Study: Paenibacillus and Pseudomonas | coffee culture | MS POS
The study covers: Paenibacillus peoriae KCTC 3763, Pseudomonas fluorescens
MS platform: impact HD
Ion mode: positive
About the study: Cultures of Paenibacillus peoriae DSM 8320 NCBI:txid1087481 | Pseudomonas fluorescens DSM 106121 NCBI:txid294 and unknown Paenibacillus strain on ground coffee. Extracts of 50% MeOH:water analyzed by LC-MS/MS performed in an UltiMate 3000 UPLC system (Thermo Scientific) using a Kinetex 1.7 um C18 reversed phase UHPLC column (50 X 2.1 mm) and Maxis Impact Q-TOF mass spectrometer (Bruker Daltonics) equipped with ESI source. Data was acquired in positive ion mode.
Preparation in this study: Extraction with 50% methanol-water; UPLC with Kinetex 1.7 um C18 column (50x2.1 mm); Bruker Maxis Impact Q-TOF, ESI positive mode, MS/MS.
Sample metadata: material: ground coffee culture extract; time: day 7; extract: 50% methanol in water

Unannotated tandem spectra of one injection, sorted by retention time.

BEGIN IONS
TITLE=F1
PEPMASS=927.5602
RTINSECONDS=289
927.5610 999
814.4746 36
665.4260 36
925.5134 35
492.2849 34
576.3718 31
491.2814 27
325.1934 26
295.1866 25
477.3004 25
438.2874 24
542.3203 24
394.2599 23
377.1714 23
309.1638 22
320.1439 22
380.2438 21
520.3367 20
END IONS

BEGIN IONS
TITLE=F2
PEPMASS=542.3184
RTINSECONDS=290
483.2426 999
104.0630 256
484.2458 242
146.9460 188
542.3192 158
337.2593 134
86.0480 45
485.2496 40
338.2627 31
END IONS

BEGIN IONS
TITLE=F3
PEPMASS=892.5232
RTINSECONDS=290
892.5245 999
320.1448 146
235.1207 102
461.3064 92
745.4515 76
348.2158 71
321.1477 33
462.3030 25
349.2087 23
746.4523 21
520.3357 21
574.3934 20
433.2378 20
155.0470 17
542.3198 16
236.1240 14
439.2928 11
575.3899 9
END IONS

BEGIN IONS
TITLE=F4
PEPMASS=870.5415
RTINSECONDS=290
320.1454 999
438.2887 964
325.1969 894
439.2919 248
551.3791 237
86.0484 209
321.1476 197
326.1999 139
155.0475 131
297.2005 105
433.2387 89
542.3198 69
552.3808 67
410.2915 54
70.0120 46
319.1626 38
520.3380 38
483.2399 34
END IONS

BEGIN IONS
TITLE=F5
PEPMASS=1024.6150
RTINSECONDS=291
1024.6139 999
520.3380 222
542.3184 157
477.3015 85
521.3411 79
576.3685 64
1022.5853 61
665.4259 51
184.0427 50
1021.5589 48
104.0640 44
483.2445 41
295.1826 37
543.3209 37
182.0869 28
1020.6037 27
778.5121 25
394.2597 25
END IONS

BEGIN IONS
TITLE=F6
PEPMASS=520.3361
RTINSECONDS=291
184.0434 999
104.0630 222
520.3361 152
124.9600 67
185.0468 62
86.0483 57
502.3249 34
337.2602 31
258.0890 28
END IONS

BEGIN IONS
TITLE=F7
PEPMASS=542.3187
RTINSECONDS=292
483.2426 999
104.0628 288
484.2460 270
146.9460 194
337.2599 149
542.3182 138
485.2500 46
86.0485 45
338.2639 33
439.2152 24
END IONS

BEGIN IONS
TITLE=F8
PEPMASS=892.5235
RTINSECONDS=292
892.5243 999
320.1441 117
745.4518 74
461.3074 51
348.2139 47
235.1205 40
351.2116 34
321.1490 28
464.3042 27
746.4537 23
295.1837 22
477.3021 20
574.3950 20
182.0876 18
349.1980 17
433.2359 17
86.0484 17
462.2992 17
END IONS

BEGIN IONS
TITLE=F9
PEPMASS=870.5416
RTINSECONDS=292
438.2885 999
320.1447 905
325.1970 826
439.2945 273
86.0484 238
321.1482 185
551.3753 159
326.2003 152
155.0460 136
433.2366 127
297.2016 90
552.3822 77
542.3229 55
223.0793 46
195.0581 45
319.1572 40
70.0117 39
440.2938 35
END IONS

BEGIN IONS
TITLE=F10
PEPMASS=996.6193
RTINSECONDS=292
996.6188 999
520.3372 115
927.5563 94
465.2664 84
542.3186 73
583.3394 63
578.3478 60
320.1427 55
184.0445 52
394.2244 52
758.4462 42
570.3287 41
438.2917 40
994.6958 40
487.2839 39
994.5520 38
579.3549 36
669.4003 36
END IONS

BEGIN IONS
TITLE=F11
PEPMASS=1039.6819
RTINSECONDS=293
520.3369 999
184.0434 261
521.3381 235
1036.6116 190
104.0630 179
542.3190 145
1037.6226 145
502.3220 62
522.3422 57
543.3242 51
325.1994 48
483.2455 47
665.4254 45
438.2912 41
576.3763 40
1035.6281 29
1035.5651 28
295.1816 27
END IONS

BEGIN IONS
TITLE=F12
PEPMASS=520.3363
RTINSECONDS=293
184.0433 999
104.0632 189
520.3359 141
124.9601 61
185.0464 56
86.0485 48
337.2598 28
502.3253 28
258.0894 22
END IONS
